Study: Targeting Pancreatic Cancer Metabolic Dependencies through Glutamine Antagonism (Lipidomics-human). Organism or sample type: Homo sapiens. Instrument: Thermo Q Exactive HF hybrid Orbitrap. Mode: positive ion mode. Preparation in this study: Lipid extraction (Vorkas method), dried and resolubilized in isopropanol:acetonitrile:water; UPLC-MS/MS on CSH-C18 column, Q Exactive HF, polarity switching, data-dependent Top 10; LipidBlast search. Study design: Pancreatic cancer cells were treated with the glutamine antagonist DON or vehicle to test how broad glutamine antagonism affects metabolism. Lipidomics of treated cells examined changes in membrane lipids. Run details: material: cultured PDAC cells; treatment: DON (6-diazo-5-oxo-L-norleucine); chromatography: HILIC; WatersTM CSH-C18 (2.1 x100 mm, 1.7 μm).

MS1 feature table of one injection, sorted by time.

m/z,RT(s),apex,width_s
491.1565,699,4.5e4,17
77.7694,699,4.2e4,21
516.1264,699,3.9e4,9
121.5218,699,3.6e4,38
77.7862,699,3.3e4,19
87.0641,699,2.3e4,13
77.7632,700,1.7e5,9
513.1380,700,1.4e5,19
340.0275,700,1.1e5,16
485.9485,700,7.9e4,18
77.7517,700,5.3e4,27
77.7183,700,4.9e4,9
353.1081,700,4.7e4,14
77.7856,700,4.0e4,25
155.0431,700,3.9e4,13
121.5029,700,3.5e4,39
93.4742,700,2.9e4,22
130.9666,700,2.9e4,31
86.9669,700,2.5e4,47
77.7743,702,1.2e5,9
77.7291,702,1.1e5,19
183.5279,702,9.3e4,16
568.1841,702,9.0e4,13
381.1028,702,8.6e4,9
212.1519,702,7.9e4,25
369.0729,702,6.0e4,10
249.0157,702,5.7e4,11
306.0753,702,5.7e4,19
251.0004,702,5.0e4,18
485.7774,702,5.0e4,23
121.4212,702,4.6e4,19
383.0366,702,3.8e4,9
77.7066,702,3.0e4,42
375.0896,702,2.3e4,15
121.5088,704,2.0e5,7
116.0345,704,1.5e5,27
284.0324,704,1.3e5,23
101.0602,704,1.0e5,16
121.5313,704,9.9e4,23
338.3417,704,9.9e4,13
